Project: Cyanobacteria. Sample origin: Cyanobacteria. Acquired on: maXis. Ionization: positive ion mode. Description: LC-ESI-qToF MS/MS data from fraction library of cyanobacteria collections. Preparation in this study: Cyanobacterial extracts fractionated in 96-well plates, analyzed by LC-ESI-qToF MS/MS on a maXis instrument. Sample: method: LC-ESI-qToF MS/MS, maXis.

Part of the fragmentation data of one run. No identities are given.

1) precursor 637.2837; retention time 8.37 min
446.2488	18.0
477.2285	23.9
478.2338	12.3
491.2071	44.0
492.2065	17.7
492.2477	18.4
502.2322	13.5
519.2502	11.4
536.2415	100.0
537.2440	32.5
563.2297	13.5
565.2301	16.3
565.2830	15.1
635.4381	13.4

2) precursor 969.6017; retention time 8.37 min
256.1777	17.9
553.2543	29.0
657.3424	23.5
659.3568	22.0
660.3788	22.3
661.3618	17.9
711.3024	20.8
714.3275	20.2
807.5342	19.9
879.4656	20.8
880.4822	22.9
965.6335	92.1
966.6440	100.0
967.5590	98.8

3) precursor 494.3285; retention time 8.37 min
166.0410	42.2
205.0607	45.3
251.0950	74.2
269.1041	64.1
279.0309	42.2
309.2753	58.6
311.1351	43.7
343.2444	52.4
366.1508	44.5
368.7068	44.5
423.7355	52.4
444.2369	82.8
474.3321	48.4
492.7668	100.0

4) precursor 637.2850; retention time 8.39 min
446.3416	11.2
477.3290	19.7
478.3369	11.4
479.3466	11.4
491.3142	82.6
492.3124	34.6
504.3139	15.7
519.3493	16.2
520.3660	12.7
524.3428	19.7
536.3557	100.0
537.3630	47.0
538.3664	15.6
563.3510	31.4

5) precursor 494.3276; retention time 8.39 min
135.1140	53.9
165.0666	52.0
251.1510	52.0
267.1498	66.7
269.1553	79.4
288.9782	56.9
316.2401	51.0
357.2202	67.7
365.2395	100.0
430.2063	52.0
444.3260	87.2
488.3785	90.2
490.7523	52.9
492.3702	95.1

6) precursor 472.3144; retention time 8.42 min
134.1451	81.1
141.1132	63.5
177.1901	70.3
286.7283	59.5
290.2209	63.5
309.9534	63.5
310.3320	70.3
343.1598	59.5
403.9167	70.3
424.9022	67.6
436.2571	64.9
450.5166	59.5
469.5182	100.0
470.4916	70.3

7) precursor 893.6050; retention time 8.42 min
175.1872	41.0
185.2305	65.8
199.2366	41.9
227.0501	50.4
263.0433	48.7
274.1382	43.6
484.4002	41.0
539.5984	41.0
548.6865	100.0
583.5087	84.6
686.5231	41.0
859.8245	50.4
891.8391	58.1
891.9215	42.7

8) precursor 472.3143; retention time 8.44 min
170.0815	39.8
175.0572	40.6
192.1326	38.3
247.1137	38.3
263.1900	38.3
283.3141	39.1
309.3456	41.4
363.1504	38.3
411.3156	46.9
462.4150	39.8
467.3761	38.3
469.3949	82.8
469.8895	100.0
470.3490	39.8

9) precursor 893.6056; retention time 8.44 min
177.2048	46.0
185.1934	82.3
309.2744	53.1
309.3401	47.8
375.9722	49.5
547.5515	59.3
548.5554	100.0
565.5665	61.9
571.5532	46.9
649.5833	60.2
736.6517	48.7
805.0161	49.5
860.6403	48.7
891.7302	61.0

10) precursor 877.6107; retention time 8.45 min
112.1105	60.7
133.1153	52.8
203.1964	53.9
227.1462	53.9
231.0990	52.8
258.2855	53.9
311.3142	57.3
313.3404	87.7
319.1915	57.3
456.3911	53.9
663.5658	56.2
789.3985	55.1
865.7396	52.8
875.7919	100.0

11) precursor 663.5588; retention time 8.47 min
95.0852	6.7
269.2934	5.9
293.1037	5.6
294.9362	6.0
409.3931	5.7
415.4322	8.4
433.4427	20.2
434.4394	14.3
435.4536	5.9
451.4447	21.6
469.4614	18.2
470.4673	12.8
487.4711	100.0
488.4739	34.7

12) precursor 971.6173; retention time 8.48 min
277.2153	23.1
292.9776	25.8
339.3002	24.9
350.8933	27.6
484.0210	23.6
659.3583	38.7
660.3551	32.9
697.3618	26.7
712.3087	31.1
714.3359	24.0
810.5278	22.7
967.5533	87.1
968.5605	99.6
969.5714	100.0

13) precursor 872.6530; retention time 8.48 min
111.0438	20.8
187.1502	18.3
191.1464	20.1
301.1414	17.9
309.2783	100.0
315.0263	18.6
325.1060	22.6
477.2188	18.3
561.4269	19.7
650.4261	22.9
839.4806	23.3
856.5807	19.7
868.5454	19.0
870.5723	21.1

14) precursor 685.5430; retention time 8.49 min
267.1587	53.7
313.2663	36.7
332.9580	39.5
355.2327	39.5
458.2342	36.0
489.4005	56.5
509.4479	96.6
517.3879	44.2
518.3824	42.9
546.1268	38.8
600.5717	42.9
667.2793	58.5
683.4365	100.0
683.9623	53.7

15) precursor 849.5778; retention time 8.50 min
165.0911	53.2
181.0932	47.9
229.1387	52.1
288.9230	59.6
316.0942	57.4
331.2896	52.1
458.2385	64.9
509.2381	60.6
529.4153	48.9
543.4140	53.2
584.2139	54.3
651.4575	52.1
847.4995	100.0
847.9736	53.2

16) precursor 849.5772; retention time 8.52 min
165.0935	84.0
177.0926	82.2
204.1241	89.3
220.0302	91.1
289.0799	98.2
317.2176	100.0
331.2857	87.5
464.0161	84.0
556.2891	80.4
607.3600	82.2
688.2572	89.3
723.0740	80.4
779.5026	82.2
784.1715	92.9

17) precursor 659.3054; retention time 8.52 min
137.1342	40.5
141.0666	52.9
159.1161	37.2
253.2522	47.1
366.1011	38.0
390.1388	51.2
469.4689	47.1
479.2165	37.2
487.4737	100.0
513.1749	39.7
632.7723	38.0
640.3998	38.0
640.5912	37.2
648.9498	47.1

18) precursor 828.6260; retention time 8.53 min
131.0834	11.4
185.1522	37.5
195.1471	11.9
236.1505	12.1
301.1275	12.6
309.2757	100.0
310.2810	13.5
313.2767	20.4
449.3687	11.2
507.4029	27.5
508.4050	16.5
617.4218	13.0
825.5330	16.5
826.5070	15.6

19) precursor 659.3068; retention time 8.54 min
119.0866	42.3
287.1878	43.9
313.2699	100.0
451.4464	57.7
477.3705	41.5
487.4648	81.3
488.4705	50.4
503.2411	48.0
593.8781	41.5
655.4601	45.5
656.3011	62.6
656.5062	54.4
657.3788	68.3
657.5172	69.9

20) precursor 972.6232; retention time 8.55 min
437.2500	13.3
493.2723	13.5
589.4728	13.5
647.4139	14.3
659.3619	35.7
660.2892	17.3
660.3634	14.3
715.3441	17.7
867.4813	18.2
949.1364	13.1
967.5544	20.8
968.5633	100.0
969.5684	80.1
970.5749	33.2

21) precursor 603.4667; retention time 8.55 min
110.0998	65.3
155.0973	72.2
223.1377	70.8
228.1301	68.0
296.9080	59.7
351.2434	58.3
360.2259	59.7
383.2387	100.0
479.7651	59.7
534.3945	58.3
582.5464	63.9
585.3727	62.5
585.8640	77.8
601.3756	59.7

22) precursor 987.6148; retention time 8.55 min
313.2679	55.4
324.1123	44.6
535.1670	52.5
659.3488	83.5
660.3761	44.6
731.3792	41.7
844.4866	50.3
867.4567	66.2
899.4963	100.0
900.4709	43.9
900.5175	75.6
983.5553	52.5
984.5776	44.6
985.5750	79.1

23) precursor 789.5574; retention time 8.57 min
184.0753	65.8
209.1333	68.4
265.1842	73.7
309.2796	93.4
310.2816	81.6
313.2735	89.5
433.2021	72.4
463.3561	67.1
466.5295	100.0
477.3361	72.4
500.2725	81.6
619.2479	69.8
786.5443	76.3
786.6013	69.8

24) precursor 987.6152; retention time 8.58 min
313.2802	34.7
347.0922	27.9
348.0973	32.4
363.0901	35.1
531.4178	25.7
536.1539	36.0
547.2487	39.2
550.2080	26.1
731.3832	43.7
899.5006	63.5
900.4995	100.0
983.5292	41.0
985.5125	35.6
985.5727	42.8

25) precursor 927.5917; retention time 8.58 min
227.1258	20.3
273.1791	17.2
313.2735	100.0
314.2756	23.7
467.3643	19.0
483.3705	16.3
485.3920	14.5
507.4018	48.3
585.4440	26.9
586.4534	16.9
603.4573	38.4
604.4587	14.9
747.5070	19.8
765.5154	27.1

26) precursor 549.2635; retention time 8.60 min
122.1027	49.1
166.9449	46.4
233.0837	49.1
304.3061	44.5
318.1388	42.7
359.7126	43.6
437.2336	48.2
439.2334	70.0
483.2460	50.0
492.2653	44.5
493.2240	52.7
493.2726	72.8
520.2101	58.2
521.2537	100.0

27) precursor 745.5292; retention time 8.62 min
248.1470	69.3
307.1873	59.1
313.2679	63.6
437.1042	60.2
448.1033	59.1
495.3031	76.1
514.5096	59.1
561.4448	100.0
626.2499	68.2
659.8235	65.9
663.4224	62.5
709.3691	77.3
741.5656	86.4
743.4879	84.1

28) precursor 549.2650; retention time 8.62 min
356.7214	41.5
427.3889	37.7
462.3108	37.7
476.1883	40.8
490.2269	48.5
492.2913	38.5
492.7860	40.0
511.6245	50.0
512.8406	38.5
521.2433	100.0
530.4128	40.8
532.5151	46.9
534.2286	42.3
545.3746	48.5

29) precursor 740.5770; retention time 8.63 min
139.1136	29.2
204.1522	27.3
216.1473	27.3
217.0817	29.2
256.8650	28.6
309.2797	100.0
310.2735	39.7
320.8420	27.3
331.1584	31.1
350.2555	27.3
391.2161	28.0
583.8085	30.4
636.7426	28.6
723.5170	59.0

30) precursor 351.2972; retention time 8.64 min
176.0215	12.1
195.0651	10.6
215.7614	10.8
226.1295	11.5
227.1992	18.4
234.0204	14.3
255.2322	17.1
294.2957	19.7
311.2945	13.0
333.2749	45.5
334.2724	11.0
340.1354	10.8
349.1826	100.0
349.2419	13.2

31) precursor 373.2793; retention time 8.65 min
104.9920	58.3
165.0882	41.7
209.0123	42.9
215.9778	59.5
236.1381	58.3
267.2721	52.4
302.2369	75.0
313.2024	53.5
330.2014	46.4
333.2662	52.4
371.1650	100.0
371.2751	44.0

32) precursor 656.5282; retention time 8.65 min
236.1481	73.5
311.2918	22.2
312.3014	32.7
400.2654	21.8
418.2739	73.2
421.2765	21.8
446.1971	21.8
456.3665	33.5
474.3788	100.0
475.3781	46.3
494.2805	64.2
495.2786	24.9
495.3964	30.0
637.3860	21.8

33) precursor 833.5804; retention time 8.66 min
196.0085	25.8
313.2752	100.0
314.2790	36.2
413.2194	30.3
414.2271	31.2
467.3744	25.8
502.2506	26.7
507.4059	84.6
508.4037	51.6
583.9628	25.8
651.4509	26.3
743.4855	44.3
829.5911	26.3
831.5696	32.1

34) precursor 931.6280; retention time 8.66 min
226.9526	14.6
270.9867	12.4
313.2726	50.7
314.2799	15.9
413.2176	21.6
467.3721	11.6
468.3796	12.2
507.4037	100.0
508.4061	26.3
589.4720	23.9
651.4449	12.8
669.4567	21.3
670.4595	14.5
928.5518	20.7

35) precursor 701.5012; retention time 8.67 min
226.9520	12.0
255.9769	8.7
310.2834	9.9
373.2681	100.0
374.2700	37.8
398.7196	10.2
399.9486	9.0
430.9079	10.2
560.0458	9.2
566.9189	9.2
697.5186	27.8
698.4421	15.3
698.5216	10.9
699.3790	11.8

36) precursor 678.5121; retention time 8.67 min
95.0858	13.8
313.2028	16.2
351.2842	39.1
369.3147	12.9
391.2849	29.7
392.2991	14.9
519.3292	12.9
575.4280	14.6
591.4244	100.0
592.4232	34.7
593.4365	14.4
604.4587	17.0
605.4589	16.2
619.4196	16.4

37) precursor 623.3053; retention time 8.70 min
313.2710	40.9
477.2216	32.0
478.2379	27.4
515.2444	32.3
531.2382	73.2
532.2377	36.6
550.2554	67.5
551.2615	53.3
559.2327	100.0
560.2354	46.7
561.2556	34.0
577.2395	33.7
603.4647	51.0
605.2757	43.2

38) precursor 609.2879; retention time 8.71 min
279.2302	25.4
295.2404	25.4
435.2179	33.5
463.2115	45.8
477.2282	35.2
532.2360	30.5
533.2548	31.0
536.2405	28.0
537.2463	25.4
549.2448	27.6
550.2610	100.0
551.2601	72.0
552.2648	31.0
606.4731	28.4

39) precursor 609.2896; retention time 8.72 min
435.2189	13.6
436.2130	9.2
449.2373	9.5
463.2145	18.6
464.2133	8.7
477.2319	34.7
478.2306	21.8
479.2434	8.8
521.2137	9.4
521.2479	11.3
534.2636	8.8
550.2560	100.0
551.2571	44.5
607.5031	8.7

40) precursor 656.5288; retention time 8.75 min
144.1020	13.1
162.1110	7.8
165.1241	6.7
236.1489	83.1
400.2631	15.5
413.3478	6.8
418.2792	72.0
419.2843	25.1
420.2800	7.7
456.3667	24.6
457.3647	10.3
474.3778	100.0
475.3824	44.5
476.3810	9.1

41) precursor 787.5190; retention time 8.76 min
211.1354	13.4
229.1513	17.2
257.2426	24.5
311.2558	14.4
313.2734	30.0
493.2780	100.0
535.2859	52.1
536.2871	17.5
606.4902	13.9
608.4856	14.4
699.4829	29.0
700.4821	15.6
703.4824	13.7
785.4510	14.9

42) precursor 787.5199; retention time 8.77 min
313.2724	45.2
404.3374	38.3
493.2757	100.0
495.2799	36.2
532.9781	41.0
535.2724	42.0
558.5013	33.0
698.4818	44.7
699.4686	45.2
700.4793	35.7
701.4858	47.9
702.4937	40.4
784.5350	49.0
785.4686	54.8

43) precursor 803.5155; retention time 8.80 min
474.3715	65.0
493.2768	90.2
551.4271	68.3
552.2872	54.6
593.3279	53.5
622.4972	49.7
623.4979	49.7
637.4048	48.6
665.3842	58.5
675.3964	64.5
676.4088	82.5
709.4064	53.5
785.4777	100.0
788.5528	52.5

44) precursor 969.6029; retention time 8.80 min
301.2116	13.9
463.1471	17.5
606.4809	23.8
632.4054	14.7
659.3658	27.8
660.3538	15.2
731.3751	15.7
799.4460	17.5
807.5193	20.0
841.4380	15.4
881.4862	22.3
951.5573	18.5
965.5730	28.3
967.5487	100.0

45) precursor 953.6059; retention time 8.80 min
226.9530	53.9
227.1329	56.2
228.0396	56.2
314.2771	56.2
334.2401	61.8
390.2047	64.0
435.1794	58.4
527.3778	57.3
659.3632	67.4
776.5291	55.1
789.5039	59.6
935.4788	71.9
949.5381	68.5
951.5617	100.0

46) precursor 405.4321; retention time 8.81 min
210.9673	87.7
221.1855	91.2
265.2560	87.7
278.1565	79.0
279.2164	80.7
284.2606	91.2
287.1199	82.5
287.3459	73.7
292.2518	86.0
313.1103	100.0
364.1836	75.4
394.7349	91.2
403.2901	75.4
403.3980	77.2

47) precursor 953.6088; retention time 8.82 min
137.1347	59.1
226.9559	61.3
264.9633	63.6
267.0374	54.5
277.8380	60.2
291.1912	55.7
561.4490	58.0
659.3516	98.8
682.1447	62.5
695.5270	60.2
791.5141	56.8
949.5613	60.2
950.5597	81.8
951.5638	100.0

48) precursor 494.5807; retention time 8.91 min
147.0284	42.9
160.9793	46.6
230.9980	41.3
294.1199	45.9
347.1750	46.6
348.1213	45.1
365.1386	68.4
365.6519	73.7
396.2359	39.8
405.2238	43.6
415.2082	40.6
424.2209	100.0
444.7441	45.1
485.2433	40.6

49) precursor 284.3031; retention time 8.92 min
50.9217	68.0
97.0619	68.0
101.0991	69.4
123.1187	61.4
135.1218	58.7
153.1258	100.0
163.1515	80.0
167.1507	64.0
171.1419	62.7
192.1859	74.7
198.0563	73.4
223.2389	64.0
248.2382	60.0
282.2113	68.0

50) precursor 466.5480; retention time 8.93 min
165.0704	58.3
177.0926	63.1
179.1085	55.9
223.1051	77.4
250.1075	54.8
321.2025	61.9
347.2602	69.0
362.2878	71.4
385.3067	100.0
408.2219	54.8
446.2604	67.8
446.3571	80.9
463.3715	55.9
463.7764	59.5

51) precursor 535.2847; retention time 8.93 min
229.0751	27.9
264.2710	24.5
266.9014	27.5
420.2275	27.5
425.7287	24.9
433.1902	29.2
433.2399	41.2
434.2424	27.9
435.2510	48.5
462.2813	44.2
484.7679	37.8
508.2786	24.9
509.2766	30.5
533.2487	100.0

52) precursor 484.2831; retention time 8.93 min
125.1053	14.9
127.0382	16.3
167.1249	11.9
204.1154	12.7
259.2031	16.1
270.0941	12.7
313.2782	19.5
315.1599	29.0
333.1788	16.7
357.1575	20.5
476.2720	100.0
476.7724	23.3
477.2752	15.1
481.3256	14.3

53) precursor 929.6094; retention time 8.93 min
173.0477	12.2
229.1437	20.2
269.1756	10.7
275.1976	19.8
313.2737	100.0
314.2766	22.1
467.3702	31.4
468.3763	17.7
485.3881	14.7
507.4014	24.1
587.4644	13.0
605.4737	23.5
749.5217	16.4
767.5333	10.1

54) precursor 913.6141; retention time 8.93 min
151.1521	18.3
259.2020	46.4
313.2741	73.9
314.2763	41.1
507.3998	33.2
587.4606	33.9
588.4728	30.4
589.4788	100.0
590.4871	39.8
697.5008	33.5
715.5078	27.5
733.5233	30.8
750.5208	25.9
751.5347	33.7

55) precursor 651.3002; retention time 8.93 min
328.2353	12.7
476.0628	12.9
489.3509	17.8
491.2475	48.7
492.2504	25.5
493.2528	16.7
501.2347	14.7
535.2391	19.1
550.2584	100.0
551.2596	77.3
552.2725	13.6
563.2294	25.5
564.2312	12.9
649.4353	18.2

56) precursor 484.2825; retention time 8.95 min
247.1043	16.0
296.2088	11.6
313.2771	18.3
314.2705	10.6
315.1555	22.5
333.1729	15.4
350.1813	15.6
356.1467	18.1
472.7724	17.2
476.2691	100.0
476.7764	61.5
477.2768	25.4
481.2727	11.8
481.5500	22.2

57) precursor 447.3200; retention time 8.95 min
226.9503	69.1
306.2812	64.7
315.2698	75.0
321.1168	69.1
321.2024	60.3
329.2599	60.3
375.3203	100.0
379.7131	75.0
390.2210	66.2
390.3901	63.2
405.0552	60.3
439.2333	69.1
445.2803	83.9
445.3777	75.0

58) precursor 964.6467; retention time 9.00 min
313.2750	21.0
347.0908	12.1
477.1532	10.2
659.3597	39.7
660.3577	10.0
731.3779	20.3
773.4253	8.5
843.4698	100.0
844.4731	32.6
883.5013	50.6
884.5015	15.2
923.5318	66.3
924.5369	22.7
951.5616	13.2

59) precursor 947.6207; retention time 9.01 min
229.1383	42.2
293.2103	47.1
313.2735	93.7
314.2737	49.3
467.3787	34.5
523.3944	70.8
589.4865	67.3
605.4785	100.0
606.4702	32.7
623.4841	34.5
659.3541	72.2
731.3784	40.4
734.5371	30.9
945.5747	98.6

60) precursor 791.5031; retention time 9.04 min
155.1031	21.7
229.1426	14.1
313.2716	61.8
314.2785	13.3
373.1814	33.6
467.3734	100.0
468.3748	21.3
469.3881	12.9
611.4180	29.4
612.4135	15.3
619.4596	12.9
629.4269	24.6
700.4921	15.3
791.4955	14.1

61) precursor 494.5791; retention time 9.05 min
166.0872	56.7
188.9761	59.8
291.1262	77.3
321.0458	95.8
349.1563	82.5
365.1612	64.9
381.2972	66.0
402.7357	62.9
404.2269	77.3
424.2174	63.9
429.2843	59.8
464.2650	64.9
472.7859	57.7
492.5467	100.0

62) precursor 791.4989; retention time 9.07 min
155.1074	17.1
229.1456	23.2
313.2740	100.0
314.2800	17.9
315.2736	20.3
373.1862	27.0
374.1792	25.7
467.3745	82.9
468.3814	19.0
611.4129	28.7
612.4136	22.2
629.4299	32.7
701.4902	17.1
756.5698	20.9

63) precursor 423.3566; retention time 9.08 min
98.9811	45.7
121.0998	55.4
127.0159	59.8
197.0047	45.7
216.9256	72.8
218.9157	48.9
226.0818	52.2
228.1063	53.3
253.1474	46.7
288.9073	56.5
370.0301	65.2
402.3404	56.5
421.2316	100.0
421.7549	67.4

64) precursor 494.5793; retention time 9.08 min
116.0591	70.3
139.0739	59.4
168.0662	68.1
233.0777	60.5
270.3085	85.7
296.0995	58.2
313.2690	58.2
324.1234	60.5
338.6727	68.1
349.1646	79.1
356.1508	100.0
365.1576	73.6
373.9993	62.6
492.5588	75.8

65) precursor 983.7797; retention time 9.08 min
207.0462	5.1
313.2677	5.7
362.9237	5.2
443.3518	6.4
467.3618	5.7
485.3616	7.8
503.3725	100.0
504.3747	23.9
505.3843	6.0
560.4794	5.2
876.5142	5.2
979.5973	16.3
980.5916	19.7
981.6098	11.1

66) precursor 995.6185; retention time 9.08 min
347.0916	35.5
363.0914	45.1
405.1277	40.9
477.1601	37.6
497.3091	40.9
685.3714	70.4
713.3316	57.0
825.4435	35.5
826.4247	40.3
843.4822	31.7
867.4670	69.9
907.4964	77.4
909.5631	36.6
993.5759	100.0

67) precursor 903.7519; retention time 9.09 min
226.9535	5.7
229.1535	7.5
268.0831	6.0
313.2720	15.1
423.3449	24.7
424.3417	12.6
462.3029	5.9
485.3592	11.4
503.3692	100.0
504.3754	31.6
579.4751	6.0
612.4570	6.1
660.4763	6.0
901.4901	5.7

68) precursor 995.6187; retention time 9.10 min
347.0971	27.4
477.1578	33.2
535.1639	21.6
587.2240	27.7
685.3743	33.9
686.3881	29.5
757.3998	24.3
785.4431	21.6
814.4570	24.0
867.4653	37.7
868.4839	23.3
907.5096	54.5
949.5536	21.9
993.5649	100.0

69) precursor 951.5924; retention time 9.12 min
313.2722	100.0
314.2790	33.5
523.3961	86.4
524.4122	66.5
605.4773	71.2
624.4861	36.9
629.4694	36.4
631.4900	50.4
659.3577	64.4
660.3687	59.8
695.3152	42.8
947.5822	80.9
948.5906	45.8
949.5751	34.3

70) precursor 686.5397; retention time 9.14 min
159.0356	23.5
236.1526	72.1
253.0809	25.1
263.1234	25.1
313.2762	25.5
449.2856	29.2
456.3719	21.9
474.3806	100.0
475.3672	25.1
494.5629	32.8
644.3436	22.7
683.4351	59.9
683.5140	28.3
684.5386	21.5

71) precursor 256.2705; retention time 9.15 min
123.1163	57.8
135.1192	54.7
153.1945	82.9
162.8733	64.1
168.1992	59.4
196.2006	54.7
198.0364	57.8
210.2020	100.0
216.8822	65.7
238.2450	56.3
243.0567	79.7
254.1425	70.3

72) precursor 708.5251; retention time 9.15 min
273.1934	26.0
391.2852	43.2
420.3370	32.6
450.3049	24.2
606.4321	28.4
621.4333	100.0
622.4325	56.3
623.4304	48.8
634.4662	43.7
641.4951	25.6
684.4965	29.8
688.5273	31.2
705.4737	35.4
706.4979	36.3

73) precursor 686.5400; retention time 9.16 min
142.9412	27.0
236.1485	100.0
237.1552	39.7
341.7813	29.9
345.2598	27.0
350.1920	25.5
421.2025	25.5
448.2879	47.0
474.3788	89.2
475.3899	35.8
477.3831	38.7
683.4232	70.6
684.4404	32.3
684.5262	48.0

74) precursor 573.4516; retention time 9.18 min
175.0774	70.0
189.1346	70.0
201.0464	100.0
230.0339	64.3
294.9428	64.3
337.0263	72.9
379.0813	78.6
466.3638	100.0
525.3694	87.1
529.3870	62.9
530.3307	74.3
553.4570	61.4
571.3328	71.4
571.4872	64.3

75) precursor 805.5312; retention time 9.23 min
441.1853	21.9
453.2924	20.8
466.5432	19.7
565.2939	22.2
607.3304	23.6
625.4305	18.6
717.4200	100.0
718.4229	38.1
719.4192	30.4
788.5001	26.6
790.5798	18.9
801.4839	23.0
803.4140	18.9
803.4868	30.7

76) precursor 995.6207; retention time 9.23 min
245.0688	25.0
405.1335	30.8
531.2022	26.2
659.3624	39.1
685.3936	27.9
756.3820	32.1
770.4028	27.9
797.4360	53.7
815.4322	28.3
828.4276	40.0
869.4899	72.9
870.4863	32.1
871.4819	27.1
993.5775	100.0

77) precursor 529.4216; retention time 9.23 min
190.0857	56.6
193.0939	57.9
232.1397	67.1
261.1646	69.7
290.0925	56.6
300.8823	60.5
333.1829	63.2
363.1596	64.5
391.0788	57.9
403.1591	57.9
453.2034	61.8
483.7494	68.4
496.3318	60.5
527.3951	100.0

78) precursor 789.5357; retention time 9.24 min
151.1203	54.6
169.1042	63.9
236.1473	54.6
313.2729	81.4
335.2386	53.6
474.3796	71.1
619.4609	64.9
703.4944	74.2
773.5795	57.7
785.4573	66.0
785.4790	70.1
786.4846	75.3
786.5641	64.9
786.6199	100.0

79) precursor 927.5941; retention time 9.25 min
275.1960	15.7
313.2742	36.6
349.2575	18.9
587.4671	69.6
588.4749	33.0
605.4788	100.0
606.4810	20.1
607.4878	21.3
608.4899	15.1
895.5008	17.9
923.0159	24.1
923.6225	16.9
925.5510	30.8
925.6259	15.9

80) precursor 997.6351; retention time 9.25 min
363.0959	24.7
477.1605	20.8
683.3599	21.1
721.4565	21.8
756.3737	26.9
799.4525	20.3
811.4606	18.2
827.4275	22.6
869.4803	20.8
927.5671	22.9
928.5808	17.9
993.5904	24.5
994.5858	35.3
995.5856	100.0

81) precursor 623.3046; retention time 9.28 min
209.1562	17.0
303.1580	17.7
339.3027	17.0
435.2234	24.6
451.2435	22.3
452.2588	18.0
477.2269	27.9
478.2339	24.6
550.2551	100.0
551.2607	56.7
552.2513	22.0
595.2711	19.7
603.4654	27.2
619.4011	22.9

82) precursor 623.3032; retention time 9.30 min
226.9535	35.2
288.9273	23.2
330.0801	18.3
404.7146	20.3
463.2168	17.9
477.2209	37.5
526.7250	20.9
545.2330	23.9
550.2617	100.0
551.2493	23.2
620.3981	48.5
620.5248	20.6
621.2686	39.9
621.3787	19.9

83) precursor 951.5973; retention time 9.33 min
187.0630	54.9
226.9480	86.1
313.2702	54.9
375.2127	51.6
406.1458	52.7
432.0805	59.2
475.3425	100.0
511.2922	51.6
591.5141	53.8
629.5074	52.7
659.3630	91.4
711.2846	52.7
719.6797	57.0
948.5857	65.6

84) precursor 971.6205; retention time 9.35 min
347.0954	32.1
363.0888	25.9
463.1370	25.2
659.3611	44.9
660.3632	41.8
731.3812	51.7
745.3963	33.0
787.4392	31.1
841.4911	36.3
842.4954	35.9
883.5051	100.0
884.5031	67.6
953.5821	47.3
969.5743	69.0

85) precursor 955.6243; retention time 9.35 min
203.1414	23.9
313.2770	28.7
314.2744	23.1
341.3150	20.9
535.4405	41.4
659.3628	97.7
699.3554	50.8
700.3646	40.7
793.5366	28.4
794.5417	23.1
809.3724	20.9
951.5706	53.0
952.5618	41.8
953.5788	100.0

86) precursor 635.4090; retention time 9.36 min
162.0239	44.3
209.1593	49.1
220.1276	47.2
226.9499	61.3
227.1514	44.3
241.0415	48.1
281.1893	43.4
310.2405	45.3
449.3393	43.4
590.0293	44.3
632.3970	45.3
632.4444	100.0
633.3483	55.7
633.4207	44.3

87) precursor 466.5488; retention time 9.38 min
164.0773	44.4
230.1911	43.4
242.2809	61.6
267.1455	43.4
365.0928	43.4
391.2876	44.4
434.2640	58.6
440.0057	46.5
441.2545	50.5
442.2546	49.5
448.2684	56.6
463.3024	47.5
463.7744	100.0
464.3112	72.7

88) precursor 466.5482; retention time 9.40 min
109.0986	75.3
127.0406	43.0
242.2833	100.0
317.0041	45.5
334.1792	43.0
341.3086	43.0
391.7326	43.0
405.2921	44.6
417.1085	43.8
429.3362	75.3
434.3465	43.0
463.2919	45.5
464.3267	52.1
464.4023	46.3

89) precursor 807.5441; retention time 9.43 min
313.2693	97.8
347.9616	69.2
460.4133	60.5
474.3807	100.0
481.4174	71.5
495.2818	60.5
579.4749	78.0
585.4279	68.2
718.4129	84.6
756.5682	62.7
782.6172	62.7
790.5887	97.8
804.4956	65.9
805.4896	97.8

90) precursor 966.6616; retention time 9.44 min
347.0954	24.7
361.1144	18.9
363.0863	35.5
463.1369	23.0
535.1650	17.0
547.2307	18.3
591.4948	24.3
659.3609	54.6
731.3799	32.2
759.4186	27.9
787.4485	22.6
883.5005	100.0
884.5024	21.8
953.5835	41.6

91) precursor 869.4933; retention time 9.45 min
353.2669	64.8
387.2110	61.0
539.2852	47.4
629.4719	46.5
630.4607	38.0
643.4576	100.0
644.4567	73.2
837.4683	37.1
850.4364	36.6
851.4560	45.6
853.4880	38.5
855.4847	38.5
866.6099	38.5
867.4526	60.1
